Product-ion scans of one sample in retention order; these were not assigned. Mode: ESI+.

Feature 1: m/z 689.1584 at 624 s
689.1588 100
687.5536 4
618.5088 4
431.0882 6
430.0790 4
362.0219 6
361.0226 11
360.0270 7
359.0262 13
357.0646 6
355.0746 5
299.0593 5
285.0080 4
241.0925 4
239.0946 10
227.0375 4
225.0412 5
167.0562 6

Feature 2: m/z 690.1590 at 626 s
690.1639 100
688.5944 11
687.5833 14
687.5480 18
687.4516 8
618.5228 8
433.0875 9
432.0902 9
362.0245 8
361.0213 15
360.0235 16
241.0823 9
239.0894 13
227.0382 8
226.9477 25
216.9209 11
167.0602 7
158.9664 10

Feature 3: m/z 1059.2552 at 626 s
1059.2616 100
803.5397 7
431.0848 8
430.0959 8
429.0860 10
415.0337 12
359.0181 10
357.0661 11
356.0642 13
355.0720 23
301.0475 8
300.0578 13
299.0605 32
239.0899 22
226.9457 14
225.0408 7
216.9233 8
167.0548 12

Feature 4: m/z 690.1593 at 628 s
690.1617 100
688.5897 19
687.5790 21
687.4929 10
687.4097 12
686.5782 12
686.4700 9
618.5061 14
589.5033 12
362.0327 24
361.0270 12
360.0151 11
241.0993 15
226.9523 43
226.0521 9
216.9230 15
167.0571 11
158.9677 19

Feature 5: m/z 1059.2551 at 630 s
1059.2551 100
429.0941 12
415.0435 7
361.0060 9
359.0209 10
358.0638 8
357.0647 20
356.0660 19
355.0694 26
300.0718 14
299.0638 15
240.0946 12
239.0945 52
226.9529 11
225.0411 27
218.9230 9
216.9216 7
167.0546 11

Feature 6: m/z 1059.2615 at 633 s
1059.2603 100
783.5873 15
503.1136 17
430.0881 19
416.0374 13
374.0853 11
373.0654 13
359.0277 24
357.0639 17
356.0679 30
355.0692 30
300.0574 11
299.0610 30
240.0964 29
239.0926 38
226.9499 32
225.0404 14
216.9168 13

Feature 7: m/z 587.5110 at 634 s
585.5767 27
585.5187 100
585.4395 16
584.5278 27
555.4979 18
461.3092 16
361.2941 13
317.9027 14
283.2578 14
226.9458 27
216.9109 17
177.0059 16
176.1060 15
176.0599 15
167.0657 18
135.0047 24

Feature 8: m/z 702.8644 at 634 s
700.6417 5
700.5687 7
699.5887 7
642.6108 4
634.5141 4
633.5106 8
574.4747 4
568.4789 4
567.4687 6
430.9262 7
362.9270 11
294.9396 7
227.9546 4
226.9488 100
216.8952 4
185.1187 4
184.0680 13
158.9632 19

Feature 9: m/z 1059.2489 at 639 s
1059.2585 100
430.9173 12
430.0904 15
429.0721 10
415.0328 11
361.0320 10
360.0295 12
359.0231 18
357.0580 16
356.0698 19
355.0728 16
300.0625 12
299.0579 29
241.0914 11
240.0967 16
239.0928 29
226.9491 25
221.0832 10

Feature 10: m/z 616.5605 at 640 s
616.5546 100
614.5978 7
614.5178 11
613.5695 7
613.5124 5
549.5380 5
480.3294 5
350.3272 5
346.9829 6
264.2607 10
226.9514 16
216.9237 13
107.0865 5

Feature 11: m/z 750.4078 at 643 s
748.5762 3
747.6439 3
713.3923 3
712.3790 18
711.3757 57
711.2023 3
710.3821 49
709.3786 100
709.2388 10
693.3544 5
616.5442 5
611.5029 4
271.9658 3
270.9644 3
226.9494 8
216.9177 5
184.0713 4
158.9623 3

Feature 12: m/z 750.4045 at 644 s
750.4131 3
748.5833 3
713.3785 4
712.3824 13
711.3641 41
711.2678 5
710.3880 45
710.3055 12
709.3809 100
709.2512 8
695.3625 3
693.3699 4
616.5598 5
270.9609 4
226.9496 10
216.9243 4
184.0735 3
146.9849 4

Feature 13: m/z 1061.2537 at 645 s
1061.2593 99
1059.2626 100
803.5502 9
802.5403 19
792.4866 13
432.0977 10
420.8847 12
362.9300 15
359.0307 11
357.0627 10
355.0713 10
299.0670 10
270.9747 12
239.0977 10
226.9520 34
225.0421 22
167.0547 11
158.9586 13

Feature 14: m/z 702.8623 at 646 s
700.6325 4
700.5796 4
699.5685 5
632.5372 3
601.5131 5
502.7614 3
475.4200 4
362.9191 7
294.9236 9
267.1178 3
227.9616 3
226.9506 100
226.8960 7
195.1016 4
191.0261 3
184.0641 8
158.9629 21
136.0081 3

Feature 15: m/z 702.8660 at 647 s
700.6096 6
699.5865 4
633.5151 4
631.4741 3
588.5229 2
559.4120 2
430.9007 3
362.9163 7
301.1393 4
294.9509 2
227.9563 8
227.9298 3
226.9512 100
226.8922 3
225.0714 3
184.0725 13
162.0547 2
158.9649 30

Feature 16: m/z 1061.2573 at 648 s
1061.2562 72
1059.2587 100
1059.1038 10
1059.0702 10
803.5331 6
802.5406 6
430.9198 8
429.0795 9
411.2035 6
357.0690 11
355.0610 9
301.0621 7
299.0587 6
299.0305 9
240.0864 7
239.0973 12
226.9525 35
158.9672 10

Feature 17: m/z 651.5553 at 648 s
651.5618 100
649.5494 45
649.4791 8
585.4703 5
584.4711 9
584.3420 5
582.4952 7
581.5127 9
581.4581 10
387.2569 5
264.2676 15
256.9646 6
243.9434 5
226.9537 12
176.0661 12
175.0243 6
158.9714 11
134.9998 7

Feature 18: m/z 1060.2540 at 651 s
1060.2498 100
802.5374 16
416.0490 17
362.9260 11
361.0140 14
356.0748 14
355.0716 23
300.0587 12
299.0571 30
295.1064 10
294.9354 13
270.9610 22
243.9426 9
241.0971 10
239.0925 30
226.9507 58
225.0398 9
167.0625 13

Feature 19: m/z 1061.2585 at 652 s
1061.2516 100
1059.2543 74
1059.0836 7
802.5500 6
431.0851 6
430.0681 6
362.9226 13
359.0626 8
357.0712 11
355.0682 6
301.0479 9
299.0480 10
241.0923 10
240.0957 6
239.0931 6
226.9522 24
225.0361 9
158.9623 6

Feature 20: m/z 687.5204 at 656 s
685.5994 19
685.5413 13
685.4395 35
685.2809 6
684.5616 4
683.5467 5
643.5421 4
621.5376 9
621.5134 8
621.4768 9
620.5302 45
619.5305 100
619.4098 7
617.5463 6
585.5194 5
239.1017 5
235.1135 8
135.0040 5

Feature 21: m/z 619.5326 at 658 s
619.5316 64
617.5209 100
616.5645 13
616.5173 29
600.5911 19
558.0270 19
555.4952 13
554.4280 17
540.0046 40
477.9754 24
476.0067 15
473.4195 14
455.9764 22
415.9683 12
329.9546 13
301.2318 12
291.9118 16
232.1349 13

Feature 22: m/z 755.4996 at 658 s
753.6239 16
753.5799 8
689.6212 9
689.5628 6
688.6167 17
688.5561 8
687.6038 7
687.5419 5
686.6118 5
686.5649 6
621.5085 7
620.5248 26
620.3348 6
619.5248 100
226.9544 6
184.0730 10
158.9668 19
102.0553 5

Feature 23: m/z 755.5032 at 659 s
753.6261 14
752.6426 4
752.5951 4
751.5583 4
689.6321 9
689.5759 11
688.6219 17
687.6085 3
686.6043 8
686.5106 5
622.4956 4
621.5246 9
620.5307 47
619.5227 100
221.0636 3
184.0673 8
158.9618 11
134.9978 4

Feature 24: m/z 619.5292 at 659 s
619.5347 100
617.5511 84
617.4576 16
616.5364 78
558.0000 19
539.9893 41
477.9503 19
475.9872 38
455.9744 26
413.9828 18
371.9624 17
307.9572 20
268.9831 22
264.2722 17
216.9224 19
209.0235 21
166.1001 19
103.0551 17

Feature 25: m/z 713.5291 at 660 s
711.5923 11
711.5452 5
711.4227 5
711.3591 8
710.5773 8
710.5435 9
655.5693 5
647.5433 15
646.5407 61
645.5358 100
645.4509 8
645.4071 7
395.1538 5
200.9756 6
176.0568 6
167.0649 5

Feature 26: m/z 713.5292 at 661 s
713.5276 7
711.6027 15
710.6008 11
682.6179 5
671.5889 5
647.5447 8
647.4977 10
646.5523 55
646.4313 11
646.3344 7
645.5383 100
645.4124 5
376.1749 4
359.1266 4
329.2375 4
301.2183 5
226.9532 7
158.9633 6

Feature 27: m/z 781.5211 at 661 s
724.4731 3
647.5369 3
646.5342 13
645.5369 34
645.4170 3
600.5137 3
600.4670 3
599.5016 6
577.5244 5
577.4939 5
243.0202 3
226.9472 4
185.0724 5
184.0732 100
158.9630 4
146.9825 15
146.9600 3
134.9991 2

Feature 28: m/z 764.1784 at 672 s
764.1760 100
417.0341 4
361.0187 7
360.0260 7
359.0169 5
357.0626 5
302.0518 4
301.0501 13
300.0595 8
299.0575 16
281.0404 4
241.0995 5
240.0976 4
239.0954 7
227.0416 5
226.9473 6
184.0719 14
167.0500 8

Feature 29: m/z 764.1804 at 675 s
764.1767 100
762.6627 12
625.5015 11
418.0325 10
361.0240 13
360.0283 17
359.0271 12
302.0643 11
301.0525 16
300.0603 21
299.0598 19
240.0935 11
239.0928 13
227.0398 16
226.9512 24
184.0721 63
167.0527 28
135.0056 12

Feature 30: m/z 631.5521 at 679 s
631.5590 46
629.5929 7
629.5344 14
629.4252 4
628.5767 6
628.5114 5
564.5065 3
391.4400 4
294.9267 5
237.1056 4
232.1174 4
226.9485 100
226.8825 6
158.9645 43
135.0054 4

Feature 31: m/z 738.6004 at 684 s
736.6274 11
672.5952 18
671.6141 47
671.5553 23
671.4156 6
670.6086 100
670.5213 13
670.4603 6
605.5606 9
433.2396 6
397.0206 6
343.2029 6
299.0418 6
270.9787 20
226.9501 35
184.0776 9
177.0136 8
135.0026 14

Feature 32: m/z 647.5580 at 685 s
647.5510 37
645.5472 21
644.5909 12
644.5516 9
283.2692 5
282.2755 16
265.2676 15
264.2688 100
264.2341 20
252.2615 18
242.0188 5
226.9498 11
176.0684 7
158.9565 11
153.0498 5
135.0017 5
112.0794 6
103.0150 5

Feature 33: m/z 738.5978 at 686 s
673.5414 3
672.6107 11
671.6104 48
671.5068 8
671.4305 3
670.6123 100
670.5008 11
670.4370 6
601.5152 3
600.2282 3
599.4946 5
270.9642 4
226.9494 7
226.9206 4
184.0737 3
159.1037 3
158.9608 5
134.9946 6

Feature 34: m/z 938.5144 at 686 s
804.5500 10
803.5450 10
802.5364 40
744.4735 6
743.4670 28
670.6042 34
670.5305 6
621.4757 5
620.4625 16
619.4567 23
597.4769 10
595.4781 5
378.9634 5
294.9331 15
270.9809 10
226.9512 100
158.9628 55
146.9816 13

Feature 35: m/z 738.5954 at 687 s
673.5880 4
672.6178 12
672.5364 2
671.6102 50
670.6084 100
670.4469 4
226.9526 3

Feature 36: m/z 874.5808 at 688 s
809.5760 4
803.5384 4
803.4550 3
802.5636 4
802.5074 5
744.4438 4
743.4607 3
672.6032 4
671.6122 13
670.6149 31
625.5134 3
621.4835 3
620.4804 8
619.4708 6
227.9536 8
226.9513 62
158.9624 100
146.9826 9

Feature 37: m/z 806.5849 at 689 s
803.5384 3
672.6172 11
671.6143 47
670.6092 100
670.3638 2
621.4797 3
620.4656 5
619.4630 5
184.0709 13
146.9775 6

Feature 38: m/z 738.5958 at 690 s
672.6130 13
671.6132 47
671.4590 2
670.6075 100

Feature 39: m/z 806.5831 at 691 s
744.4645 2
673.6059 3
672.6074 11
671.6119 43
671.4786 2
670.6068 100
670.3751 2
620.4700 4
619.4638 3
184.0712 9
146.9824 6

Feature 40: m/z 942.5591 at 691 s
802.5462 2
671.6129 10
670.6010 19
625.4989 2
294.9337 7
227.9534 3
226.9503 100
158.9641 40

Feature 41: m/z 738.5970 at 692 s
673.6185 3
672.6144 10
671.6102 44
670.6063 100
670.4179 2

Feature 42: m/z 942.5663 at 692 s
803.5666 2
802.5696 3
671.6133 7
670.6076 16
294.9369 12
294.8871 3
227.9579 3
226.9492 100
158.9629 33

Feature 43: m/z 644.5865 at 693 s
644.5945 73
642.5533 6
641.5678 6
627.5400 4
614.5516 4
600.5241 3
528.8741 3
282.2699 11
265.2663 3
264.2679 100
252.2676 12
229.0485 3
181.0719 5
158.9362 3

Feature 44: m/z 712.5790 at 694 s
712.5754 8
710.4290 4
709.5604 5
647.5237 6
646.6068 12
645.5920 39
645.5358 9
645.4457 5
644.5915 100
644.4971 15
644.4022 5
613.5444 4
229.1230 4
226.9541 5
195.0990 4
158.9625 4

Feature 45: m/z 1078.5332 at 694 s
803.5497 4
802.5291 4
743.4660 3
670.6139 3
619.4537 2
430.9190 9
362.9177 12
294.9378 15
227.9549 4
226.9502 100
158.9654 10

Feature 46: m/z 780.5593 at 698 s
780.5540 9
724.4999 5
723.4920 8
723.4658 7
646.6210 6
645.6002 17
645.5479 11
644.5914 41
644.5048 8
600.5283 4
599.5051 14
578.5380 4
370.0022 3
226.9427 8
185.0752 6
184.0733 100
146.9845 18
109.1057 4

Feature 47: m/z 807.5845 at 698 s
803.5425 5
673.5764 6
672.6166 11
671.6183 52
671.5733 18
671.4337 4
670.6104 100
626.3965 4
625.5217 7
620.4722 5
603.5392 5
603.4737 4
443.2439 3
226.9434 10
184.0754 40
146.9803 24
134.9995 7
121.0965 4

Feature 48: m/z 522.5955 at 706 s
520.2748 21
297.3260 28
296.3350 48
270.3159 46
268.2965 100
226.9158 21
184.9776 37

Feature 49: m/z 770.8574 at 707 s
639.5471 3
629.4861 3
573.4238 4
568.9995 3
565.5698 3
498.9114 3
430.9099 9
362.9256 12
361.2736 3
294.9394 8
277.2219 3
227.9536 7
227.9311 4
226.9514 100
184.0707 4
164.0072 4
158.9639 19
145.1009 3

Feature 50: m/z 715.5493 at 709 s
713.6249 9
711.5978 5
649.5759 13
648.5303 37
647.5604 100
647.4833 30
645.5534 6
644.6335 6
615.5358 5
577.2772 6
562.4471 4
508.9822 4
447.9937 4
445.9663 4
352.9670 4
329.2449 6
226.9530 11
200.9413 4

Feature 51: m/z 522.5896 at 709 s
522.5950 100
520.5057 3
338.1740 3
303.2346 3
298.3475 6
296.3280 7
296.2978 4
272.2682 3
269.3103 3
268.2979 11
252.9540 3
249.8982 3
189.0468 2
185.1019 2
158.9600 4
135.0035 5

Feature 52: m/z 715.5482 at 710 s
713.6208 11
650.5213 8
649.5570 8
648.5590 45
648.4963 18
648.4219 6
647.5546 100
647.4236 11
644.5973 5
585.4881 4
309.9777 4
270.9653 5
226.9510 15
221.0671 6
184.0763 4
158.9653 13
153.0579 5
137.0605 5

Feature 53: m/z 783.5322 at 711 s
723.4770 7
649.5685 5
648.5570 22
648.5137 5
647.5558 32
647.4943 9
600.5265 4
600.4824 8
599.4873 7
599.4584 6
577.5240 3
467.2575 4
226.9543 13
185.0767 5
184.0730 100
158.9689 4
146.9822 20
146.9483 3

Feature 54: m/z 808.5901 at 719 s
808.5917 19
749.5164 12
672.6191 10
627.5230 6
626.5309 6
625.5044 16
625.4240 6
621.4758 6
621.4199 6
437.1815 7
293.2204 9
270.9797 14
226.9524 7
200.9516 14
184.0731 100
164.9969 8
146.9813 23
95.0894 7

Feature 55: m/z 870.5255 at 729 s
804.5589 7
804.5104 10
804.4771 10
803.5382 50
802.5370 100
745.4703 9
745.4142 9
744.4548 23
743.4546 59
620.4675 37
619.4677 73
598.5078 8
597.4864 19
487.2220 8
184.0725 17
184.0513 6
164.9881 8
146.9813 61

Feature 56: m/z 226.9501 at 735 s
174.9469 6
172.9855 13
172.1018 7
165.0245 5
164.9907 24
163.9945 12
162.9913 100
121.9650 5

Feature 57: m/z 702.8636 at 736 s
430.9122 5
362.9261 9
294.9368 3
227.9555 3
226.9503 100
185.0767 4
184.0723 67
158.9635 21

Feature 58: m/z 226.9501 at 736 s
186.0111 6
174.9828 5
172.9880 9
171.0908 5
164.9914 22
163.9944 11
162.9912 100
112.0702 5

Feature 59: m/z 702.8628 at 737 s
430.9106 6
362.9258 9
294.9290 3
227.9546 4
226.9499 100
185.0751 5
184.0723 89
158.9635 17

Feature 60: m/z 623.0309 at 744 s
623.0323 94
558.0202 35
541.0090 15
540.0069 100
539.8528 6
478.9821 7
477.9895 37
475.9985 20
455.9875 22
415.9721 17
413.9781 12
395.9656 6
393.9707 23
352.9404 5
351.9543 6
331.9557 16
329.9556 6
290.9246 7

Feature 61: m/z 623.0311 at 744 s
623.0320 71
558.0193 36
541.0085 14
540.0075 100
478.9810 7
477.9883 36
475.9914 26
455.9933 20
415.9731 17
413.9777 16
393.9717 30
373.9676 7
351.9541 9
331.9497 13
311.9536 6
289.9473 6
287.9409 9
125.9909 10

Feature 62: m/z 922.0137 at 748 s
922.0033 100
789.9659 4
743.3074 4
741.3658 4
705.9864 5
687.1720 5
498.0647 4
357.1710 4
301.1451 12
226.9545 7
220.9337 4
216.9084 5
189.1285 4
184.0685 8
133.1018 4
104.1066 4

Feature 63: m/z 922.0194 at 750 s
922.0095 100
790.0024 5
634.2791 3
302.1255 3
301.1592 5
301.1267 4
178.0023 3

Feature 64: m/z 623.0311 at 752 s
623.0325 100
558.0192 39
541.0036 10
540.0060 98
478.9854 5
477.9903 41
475.9949 22
457.9840 9
455.9856 20
415.9690 12
413.9752 14
393.9683 17
373.9678 5
353.9561 6
351.9591 7
331.9520 10
290.9299 6
289.9396 7

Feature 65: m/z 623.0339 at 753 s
623.0327 100
558.0152 31
541.0101 10
540.0069 92
539.8853 5
478.9829 7
477.9887 32
475.9943 19
457.9824 8
455.9877 19
415.9715 14
413.9730 13
393.9713 25
353.9528 5
351.9597 9
333.9508 5
331.9509 9
289.9445 7

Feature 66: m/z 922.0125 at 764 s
922.0120 100
790.9719 2
790.0042 4
711.8712 1
677.9862 2
677.8901 2
649.9802 1
622.0295 4
461.8286 1
413.4400 2
342.9165 1
301.1403 11
143.9908 1
123.0593 2

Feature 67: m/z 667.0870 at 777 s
623.0336 19
622.0318 100
621.8511 5
558.0059 3
540.0016 13
519.9521 4
477.9909 4
476.0143 5
462.8917 3
429.0876 4
413.9550 3
364.9110 3
359.0352 10
358.9785 3
299.0671 4
239.0927 11
227.0361 3
167.0399 5

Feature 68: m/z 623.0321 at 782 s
623.0319 87
558.0168 33
541.0048 9
540.0056 100
478.9821 5
477.9906 37
475.9938 23
457.9820 6
455.9875 21
415.9716 14
413.9735 17
393.9702 23
373.9616 5
353.9539 6
351.9570 9
333.9478 5
331.9526 11
289.9424 6

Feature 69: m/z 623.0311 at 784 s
623.0312 94
558.0200 36
541.0079 13
540.0056 100
478.9778 5
477.9888 39
475.9920 21
457.9863 6
455.9874 19
415.9715 15
413.9757 15
393.9703 26
373.9612 5
351.9597 8
331.9542 12
329.9608 5
289.9460 6
269.9378 6

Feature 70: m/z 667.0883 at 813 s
624.0374 4
623.0414 21
622.9432 6
622.0322 100
621.8997 7
621.8501 6
621.8124 4
558.0181 7
540.0049 12
539.9589 5
393.9629 4
360.0136 5
359.0322 11
355.0667 6
341.9916 6
225.0417 4
167.0573 5
103.0125 4

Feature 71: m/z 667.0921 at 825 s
624.0498 5
623.0325 21
622.0313 100
621.9141 4
621.8568 10
582.0329 4
558.0187 9
540.0041 11
477.9843 6
439.8147 5
358.9803 6
338.1674 5
318.0333 4
307.1703 5
285.0024 9
239.0825 9
167.0532 10

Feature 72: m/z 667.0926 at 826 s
623.0287 12
622.0281 100
621.8461 6
540.0087 19
475.9826 4
455.9742 4
398.9215 4
365.0889 3
360.0384 3
359.0245 18
358.9623 4
239.0957 6
225.0414 5
176.1206 3
167.0532 11

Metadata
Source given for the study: animalia
Instrument: maXis
Preparation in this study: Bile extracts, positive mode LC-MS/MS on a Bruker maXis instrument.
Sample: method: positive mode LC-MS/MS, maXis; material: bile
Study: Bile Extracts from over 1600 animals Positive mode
